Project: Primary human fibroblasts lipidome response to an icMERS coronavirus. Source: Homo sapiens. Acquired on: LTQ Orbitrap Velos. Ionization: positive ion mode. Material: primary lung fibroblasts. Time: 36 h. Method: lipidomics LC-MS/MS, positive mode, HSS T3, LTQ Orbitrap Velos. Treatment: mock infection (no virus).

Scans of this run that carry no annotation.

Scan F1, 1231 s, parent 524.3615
Product m/z   rel. int.
-----------------------
    506.420        1000
    463.248         890
    184.025         162
    464.320         113
    507.461         105
    185.958          61
    504.465          58
    185.033          52
    524.368          29
    443.406          24
    466.524          23
    167.933          22

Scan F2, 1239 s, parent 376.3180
Product m/z   rel. int.
-----------------------
    376.318        1000
    293.186          28
    292.204          10
    128.953          10
    319.789           9
    209.128           8
    346.757           8
    321.342           8
    258.225           7

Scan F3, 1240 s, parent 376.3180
Product m/z   rel. int.
-----------------------
    359.247        1000
    358.396         911
    345.208         258
    293.210         253
    151.067         218
    334.748         212
    313.306         185
    331.874         181
    348.373         172
    247.112         170
    152.150         145
    336.217         144
    302.277         129
    299.346         116
    265.181         115
    271.225         111
    250.173         109
    316.305          88
    209.063          78
    344.209          76
    318.394          76
    303.325          75

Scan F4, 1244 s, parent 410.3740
Product m/z   rel. int.
-----------------------
    350.366        1000
    392.406         256
    393.428         139
    369.269          80
    351.329          41
    148.100          33
    322.345          23
    130.006          22
    382.190          22
    400.967          22
    348.365          21

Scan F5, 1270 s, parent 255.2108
Product m/z   rel. int.
-----------------------
    237.245        1000
    199.178         906
    219.225         249
    185.179         222
    171.087         146
    195.251          68
    173.218          56
    209.266          53
    143.119          48
    157.148          38
    163.180          37
    159.175          29
    227.254          28
    129.061          27
    238.172          24

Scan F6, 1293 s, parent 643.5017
Product m/z   rel. int.
-----------------------
    643.501        1000
    531.376         488
    445.316         256
    557.440         158
    489.378         106
    377.255          37
    475.314          32
    501.376          24
    378.259          21
    247.242          16
    628.458          13
    382.701          13
    538.683          13
    259.707          12
    407.014          12
    445.225          12
    198.869          11
    131.003          11
    388.099          11
    449.086          11
    117.852          10

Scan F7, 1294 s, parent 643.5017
Product m/z   rel. int.
-----------------------
    531.482        1000
    557.584         214
    445.501         177
    378.328          77
    489.399          57
    626.517          46
    475.375          45
    501.502          40
    625.419          37
    583.343          35
    613.697          27
    608.512          27
    530.267          22

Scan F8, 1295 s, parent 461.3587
Product m/z   rel. int.
-----------------------
    418.240        1000
    461.364         767
    348.287         131
    443.354         125
    176.992         123
    417.237          98
    321.272          88
    344.991          68
    301.797          61
    411.962          60
    239.980          58
    381.468          55

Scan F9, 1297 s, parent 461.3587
Product m/z   rel. int.
-----------------------
    418.376        1000
    443.419         795
    444.442         297
    401.401         285
    348.368         230
    403.282         223
    416.342         221
    417.329         212
    425.445         165
    405.380         156
    349.366         130
    373.434         127
    374.405         104
    419.383         102
    453.371         101
    377.392          84
    195.075          76
    376.728          69
    387.374          67
    305.293          66
    155.200          62
    255.187          59

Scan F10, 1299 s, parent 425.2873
Product m/z   rel. int.
-----------------------
    408.381        1000
    407.382         768
    365.311         460
    282.216         153
    281.219         127
    226.201         103
    293.283          93
    295.301          88
    285.262          73
    337.244          72
    367.413          63
    233.139          57
    269.279          56
    283.135          54
    307.234          51
    352.328          49
    179.144          46
    298.285          45
    149.098          43
    419.668          42
    278.262          39
    287.345          38

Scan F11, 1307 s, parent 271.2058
Product m/z   rel. int.
-----------------------
    253.186        1000
    211.158         787
    229.282         572
    147.077         360
    155.116         274
    235.194         262
    201.179         133
    215.164         132
    197.204         126
    225.178         119
    212.077          95
    194.230          68
    171.127          66
    165.044          63
    151.185          55
    239.207          55
    256.249          48
    109.038          46
    251.262          46
    187.138          41
    227.013          40
    129.168          39

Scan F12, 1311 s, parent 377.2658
Product m/z   rel. int.
-----------------------
    195.045        1000
    359.352         556
    271.118         201
    177.117         198
    133.012         178
    317.043         151
    341.392         133
    360.285         116
    315.368         104
    345.206         103
    335.311          91
    265.062          86
    151.081          81
    307.288          81
    331.307          74
    275.227          72
    279.285          70
    350.170          62
    266.252          58
     89.084          57
    277.207          56
    227.152          55

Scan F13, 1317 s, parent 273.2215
Product m/z   rel. int.
-----------------------
    255.261        1000
    191.136         231
    217.195         219
    199.134         154
    173.175         144
    203.125         112
    189.160         108
    231.250          72
    177.164          71
    215.228          69
    167.142          68
    135.076          65
    129.076          58
    149.156          56
    121.075          41
    109.105          38
    159.124          30
    175.221          29
    161.118          29
    213.150          27
    165.148          25
    243.197          24

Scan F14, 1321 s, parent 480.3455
Product m/z   rel. int.
-----------------------
    463.303        1000
    462.419         908
    240.168         442
    417.305         374
    339.354         346
    435.346         320
    104.048         271
    471.808         214
    180.965         210
    434.530         174
    421.405         167
    255.179         167
    444.437         166
    420.348         165
    293.219         151
    445.454         110
    125.017         107
    461.563          97
    406.365          96
    367.664          90
    184.009          86
    365.280          74

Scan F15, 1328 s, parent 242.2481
Product m/z   rel. int.
-----------------------
    224.140        1000
    200.191         934
    185.805         708
    225.137         593
    187.055         315
    206.097         287
    197.244         214
    183.135         210
    182.067         185
    214.155         167
    111.006         158
    127.077         144
    168.061         143
    163.196         139
    198.175         137
    126.121         124
     97.017          93
    140.948          93
    145.091          90
    151.943          81
    125.092          77
    112.007          76

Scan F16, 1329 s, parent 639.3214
Product m/z   rel. int.
-----------------------
    611.387        1000
    583.284         241
    369.200         120
    621.420          61
    433.165          33

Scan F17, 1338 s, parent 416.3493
Product m/z   rel. int.
-----------------------
    398.373        1000
    399.374         791
    353.378         364
    381.184         328
    358.082         248
    380.160         243
    371.343         231
    356.205         179
    370.411         153
    237.120         123
    312.299         123
    342.115         117
    191.125         102
    207.143          99
    313.307          95
    297.231          94
    277.289          92
    339.224          88
    217.139          83
    385.935          82
    340.281          81
    157.908          78

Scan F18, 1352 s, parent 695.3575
Product m/z   rel. int.
-----------------------
    677.486        1000
    687.044         873
    571.486         673
    660.471         513
    583.599         343
    636.209         315
    551.498         281
    619.699         265
    393.341         245
    435.351         241
    634.961         239
    345.375         237
    595.555         235
    483.425         233
    319.206         217
    587.670         215
    618.675         204
    611.352         198
    678.580         198
    639.478         196
    652.488         193
    419.664         184

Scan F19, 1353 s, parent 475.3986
Product m/z   rel. int.
-----------------------
    475.399        1000
    363.274         382
    321.276         187
    209.151         100
    460.376          62
    403.355          44
    291.229          21
    140.107          18
    404.313           9
    347.293           9
    348.250           8

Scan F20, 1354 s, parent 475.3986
Product m/z   rel. int.
-----------------------
    363.334        1000
    321.328         232
    460.483         179
    364.329          89
    403.418          78
    461.490          46
    209.158          40
    457.438          33
    419.334          28
    322.309          21

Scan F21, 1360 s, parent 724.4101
Product m/z   rel. int.
-----------------------
    715.966        1000
    675.485         747
    692.581         459
    690.593         450
    707.814         363
    706.793         351
    184.170         324
    661.591         263
    689.546         262
    716.811         241
    664.297         232
    679.627         223
    626.725         207
    674.652         184
    591.562         184
    637.430         162
    625.677         155
    645.581         144
    459.341         137
    364.330         135
    638.482         133
    228.235         130

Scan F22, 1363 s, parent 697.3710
Product m/z   rel. int.
-----------------------
    581.243        1000
    637.305         796
    525.176         120
    629.314          73
    165.213          59
    544.634          57
    159.825          55
    406.497          55
    380.726          54
     92.055          54
    521.176          52
    681.942          52
    248.051          50
    184.846          47

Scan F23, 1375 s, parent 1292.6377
Product m/z   rel. int.
-----------------------
    974.854        1000
    659.410         524
   1232.284         324
   1265.882         254
   1207.442         234
   1250.603         170
    989.837         155
    915.846         152
   1229.783         151
   1249.519         116
   1234.859          98
    895.182          97
    722.608          72
    593.634          55

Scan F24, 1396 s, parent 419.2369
Product m/z   rel. int.
-----------------------
    297.129        1000
    221.069         522
    116.968         317
    193.005         169
    401.344         138
    219.034          57
    363.156          56
    181.093          21
    341.235          20

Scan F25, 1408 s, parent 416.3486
Product m/z   rel. int.
-----------------------
    297.371        1000
    399.313         738
    283.290         707
    398.406         557
    331.105         167
    371.326         137
    381.374         127
    357.335         126
    272.292         124
    332.132         108
    217.219          93
    359.124          82
    360.360          74
    314.166          72
    344.428          71
    299.368          69
    374.332          68
    353.267          63
    407.419          54
    328.871          53
    376.100          52
    179.063          49

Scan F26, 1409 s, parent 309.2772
Product m/z   rel. int.
-----------------------
    291.257        1000
    273.259         254
    233.223         197
    251.259         160
    207.231         131
    235.277         120
    231.193         102
    123.087         100
    165.074          98
    249.200          95
    155.119          91
    137.124          82
    292.218          79
    193.211          79
    179.160          76
    149.125          75
    109.050          73
     95.057          72
    189.170          71
    211.142          68
    225.227          67
    253.309          59

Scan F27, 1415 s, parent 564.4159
Product m/z   rel. int.
-----------------------
    480.465        1000
    508.430         406
    481.437         219
    509.414          86
    547.489          63
    546.534          54
    424.390          25

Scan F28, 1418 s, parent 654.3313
Product m/z   rel. int.
-----------------------
    637.435        1000
    636.616         158
    596.553         107
    569.240          81
    618.593          72
    609.681          43
    570.484          41
    283.344          40
    566.488          39
    530.192          38
    646.518          37
    612.483          25
    420.489          23
    591.508          23
    638.332          23
    594.410          22
    510.017          21

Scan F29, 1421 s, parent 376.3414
Product m/z   rel. int.
-----------------------
    130.994        1000
    112.989         359
     83.036         172
    358.264         134
    331.344         115
     85.082          69
    156.068          58
    359.312          57
    127.101          57
    275.344          52
     99.017          50
    319.085          48
     95.094          47
    191.189          46
    293.287          44
    111.120          44
    149.117          43
    109.117          41
    125.130          33
    255.251          33
     97.129          33
    151.083          31

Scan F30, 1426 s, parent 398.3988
Product m/z   rel. int.
-----------------------
    398.402        1000
    309.279         790
    380.356         223
    128.954         139
